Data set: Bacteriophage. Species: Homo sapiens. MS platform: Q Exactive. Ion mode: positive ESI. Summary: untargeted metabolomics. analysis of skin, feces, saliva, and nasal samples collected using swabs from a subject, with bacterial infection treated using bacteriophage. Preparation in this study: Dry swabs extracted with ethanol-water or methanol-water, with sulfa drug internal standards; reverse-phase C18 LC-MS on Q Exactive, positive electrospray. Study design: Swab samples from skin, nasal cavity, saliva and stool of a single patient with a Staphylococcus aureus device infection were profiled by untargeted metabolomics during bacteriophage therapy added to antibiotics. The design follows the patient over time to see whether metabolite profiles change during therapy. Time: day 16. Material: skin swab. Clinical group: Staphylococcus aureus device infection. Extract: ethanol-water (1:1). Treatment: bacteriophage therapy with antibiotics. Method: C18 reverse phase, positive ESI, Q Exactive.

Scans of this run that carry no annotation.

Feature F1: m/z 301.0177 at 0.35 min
180.9743 7
198.9853 100
210.9853 8
216.9960 31
228.9962 21
240.9964 6
301.0154 10

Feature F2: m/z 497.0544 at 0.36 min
170.9956 6
172.9522 8
196.9522 18
214.9629 58
226.9634 16
232.9735 7
244.9738 20
256.9742 6
274.9771 7
316.9908 100
334.9960 59

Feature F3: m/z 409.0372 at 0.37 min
131.0017 4
149.0121 8
158.9964 4
170.9971 7
172.9530 10
189.0069 6
196.9528 17
214.9635 56
226.9639 13
228.9681 15
232.9727 6
238.9529 4
244.9718 17
246.9791 21
256.9714 8
274.9779 11
316.9888 100
334.9961 99

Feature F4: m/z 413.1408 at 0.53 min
63.0527 6
70.0654 9
163.1494 6
195.0354 7
237.9649 6
250.0810 14
251.0887 16
400.2612 8
413.1425 100

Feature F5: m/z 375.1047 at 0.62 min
123.0442 35
123.0522 8
147.0444 5
151.0480 8
152.0316 8
169.0587 18
177.0544 28
205.0497 9
210.0607 9
223.0675 24
228.0479 5
229.0327 7
235.0611 9
247.0435 12
265.1158 14
294.0777 6
311.1037 100
329.1031 5
330.0791 5
358.0768 14
361.3166 4
375.1012 100

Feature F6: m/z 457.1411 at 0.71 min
143.1077 4
199.0642 15
217.0750 16
279.0233 4
297.0319 100
315.0425 45
412.1618 4

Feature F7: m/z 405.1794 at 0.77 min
199.0639 37
217.0749 58
227.0593 19
235.0859 11
245.0696 100
263.0798 15
315.6642 5
341.1614 8
359.1754 7

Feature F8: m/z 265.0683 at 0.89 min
68.0905 9
86.0963 12
128.9268 10
207.9893 12
246.2935 11
265.0690 100

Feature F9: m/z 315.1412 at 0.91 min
81.9946 6
139.8824 7
142.9383 11
161.0598 12
217.0734 8
217.9998 6
223.0943 7
283.0963 19
297.1311 11
315.1441 100

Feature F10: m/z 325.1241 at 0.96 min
65.9835 6
91.0834 7
124.9590 7
139.0503 10
201.2388 6
203.0602 7
325.1273 100

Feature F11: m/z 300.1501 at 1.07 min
109.9302 6
282.1378 25
282.1717 9
300.1506 100

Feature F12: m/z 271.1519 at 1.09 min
51.9310 4
67.9772 4
92.1135 5
125.0594 10
139.0386 11
151.0390 18
156.0118 8
181.0492 11
197.0453 6
221.0452 6
235.0610 7
253.0735 5
271.1515 100

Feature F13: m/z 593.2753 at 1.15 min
191.0402 24
215.0399 4
233.0508 13
301.1126 4
319.1242 100

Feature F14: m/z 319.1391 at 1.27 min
62.9823 2
173.0305 5
174.0144 1
189.0622 2
191.0404 35
215.0417 5
233.0512 10
257.1250 2
261.1308 10
301.1146 2
319.1361 100

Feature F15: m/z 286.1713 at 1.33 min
53.0110 5
70.0655 10
79.9782 6
83.0858 10
84.0445 7
244.9741 7
249.2038 7
268.1588 7
286.1703 100

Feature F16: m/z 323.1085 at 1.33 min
139.0392 9
139.0492 8
305.1358 17
323.1104 100

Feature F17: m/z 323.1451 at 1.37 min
69.0951 7
92.9350 6
106.0541 5
305.1376 20
323.1473 100

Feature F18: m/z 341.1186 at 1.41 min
50.0468 3
50.9689 4
98.0492 4
218.8103 5
279.1170 6
323.1483 8
341.1184 100

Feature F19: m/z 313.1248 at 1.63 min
89.1028 11
129.0657 11
151.0393 22
181.0833 15
183.0641 12
186.0757 25
201.0430 16
268.3219 13
313.1256 100

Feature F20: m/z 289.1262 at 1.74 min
51.9430 5
56.9364 8
90.9766 14
118.8434 7
139.0385 11
151.0386 8
178.1230 8
187.8526 7
197.0125 7
289.1263 100

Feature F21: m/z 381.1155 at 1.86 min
121.8555 6
235.1241 6
357.8206 6
381.1147 100

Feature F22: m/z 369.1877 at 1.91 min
61.9289 3
65.0674 2
120.1317 3
129.9139 3
369.1895 100

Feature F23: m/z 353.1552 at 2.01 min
77.0387 4
94.1022 5
95.0493 5
115.8528 4
123.0552 4
153.0546 9
185.0807 17
221.0807 15
223.0556 6
268.0700 6
305.6754 6
312.8115 5
353.1573 100

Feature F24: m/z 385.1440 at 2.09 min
160.0276 2
167.0697 6
219.0166 2
237.0275 3
248.8161 2
345.1485 3
367.1693 3
367.2097 6
385.1430 100

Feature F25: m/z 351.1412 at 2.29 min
70.0656 7
85.0394 5
87.0443 8
91.9080 5
109.0647 11
139.0499 8
167.0705 6
239.1080 7
243.1007 7
245.3039 6
283.0972 9
333.1331 11
351.1424 100

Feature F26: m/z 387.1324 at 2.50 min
213.0434 25
231.0541 100
249.0646 42
387.1293 25

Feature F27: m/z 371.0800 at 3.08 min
56.9653 4
105.0336 6
150.9842 7
179.0014 17
197.0122 100
212.9843 7
215.0228 43
239.0002 10
265.0157 11
267.0541 43
283.0266 23
285.0649 14
371.0803 36

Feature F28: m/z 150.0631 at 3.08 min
105.0334 22
106.0366 76
150.0629 100

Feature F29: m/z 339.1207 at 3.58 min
67.0547 7
69.0339 6
71.0496 14
81.0699 10
83.0495 6
93.0699 8
95.0854 7
97.0647 8
99.0442 12
107.0854 13
109.0648 13
109.1011 11
119.0854 8
121.0645 7
123.0432 6
123.0807 11
125.0963 13
127.0750 6
131.0857 6
135.0803 9
137.0957 6
139.0761 6
149.0596 7
149.0963 9
151.0748 7
153.0914 17
155.1069 8
165.0911 11
167.1067 6
172.0454 9
193.0867 7
303.1593 10
303.1948 16
321.1682 17
322.1432 6
339.1205 100

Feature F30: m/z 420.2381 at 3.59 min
71.0495 7
79.0545 3
81.0700 3
89.0600 3
93.0702 4
107.0856 10
121.1017 3
123.1169 3
125.0964 9
132.0446 39
133.0859 3
134.0598 14
135.1173 3
137.0962 4
139.1124 4
143.1065 33
150.0552 19
162.0550 23
164.0706 66
183.1021 5
194.0815 6
198.0934 4
201.0591 4
228.1028 10
244.0969 5
248.1663 3
294.1485 7
316.1555 3
346.2009 14
366.2074 10
370.2018 6
384.2179 13
402.2271 26
420.2418 100

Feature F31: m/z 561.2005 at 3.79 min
179.0017 7
197.0122 54
215.0228 25
237.0434 4
277.0747 5
295.0854 51
313.0955 13
323.0804 100
341.0913 16

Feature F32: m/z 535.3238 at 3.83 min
57.0178 5
71.0495 6
73.0286 13
81.0700 8
87.0438 8
89.0598 20
93.0702 10
99.0440 7
107.0856 8
109.0647 12
119.0856 8
123.0804 8
127.0750 7
127.1122 11
133.0860 14
137.0587 7
143.1071 6
149.0586 7
156.9941 7
161.0958 8
167.0695 12
193.1200 8
196.0252 6
200.8215 8
251.1257 8
291.1198 7
300.1667 6
309.1683 14
333.1678 10
344.9218 7
379.2095 19
459.2175 7
535.3175 100

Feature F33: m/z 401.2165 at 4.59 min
55.0183 5
55.0548 27
67.0548 10
69.0338 8
69.0703 18
79.0546 6
81.0700 10
83.0858 100
93.0700 9
95.0855 8
97.1013 59
107.0854 19
111.0805 48
121.1017 5
125.0963 72
129.0665 5
129.0913 8
130.0498 14
133.1018 4
135.0807 5
139.0757 5
143.1067 4
147.0770 6
153.0917 5
157.0860 17
171.1015 11
175.0967 51
189.1123 58
213.1124 28
227.1281 34
383.2066 9

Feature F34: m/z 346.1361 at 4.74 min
56.9653 17
136.9215 7
154.9321 21
172.9429 93
190.9534 100
195.9588 4
208.9647 5
323.1207 14
341.1308 62

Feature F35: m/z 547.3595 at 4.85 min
83.0855 4
89.0599 12
105.0334 7
121.1017 5
125.0959 4
149.0601 12
207.0510 8
225.0609 7
264.0783 4
298.2029 6
336.9475 5
355.1047 12
431.2777 8
468.5060 5
529.3423 5
547.3660 100

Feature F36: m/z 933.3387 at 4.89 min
105.0337 16
149.0599 62
179.0005 9
197.0122 53
215.0229 25
223.0281 10
249.0424 4
267.0542 46
285.0658 17
327.0539 19
345.0650 10
347.0112 6
371.0804 50
389.0921 7
451.0368 56
469.0485 41
619.2250 100
620.2342 5

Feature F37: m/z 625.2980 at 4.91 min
131.0856 100
213.0677 47
269.1303 20
325.1926 13
337.1051 11

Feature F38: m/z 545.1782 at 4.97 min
149.0592 6
179.0670 14
231.0634 12
259.0343 17
279.3275 7
315.0964 40
403.2487 8
471.1728 7
514.3604 6
545.1785 100

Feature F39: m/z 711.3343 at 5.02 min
129.0699 4
157.1013 100
161.0364 4
239.0835 40
295.1459 25
351.2092 17

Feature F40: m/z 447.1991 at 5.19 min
326.3058 12
365.1460 5
401.1673 45
419.1778 100
437.1885 15
442.1924 5
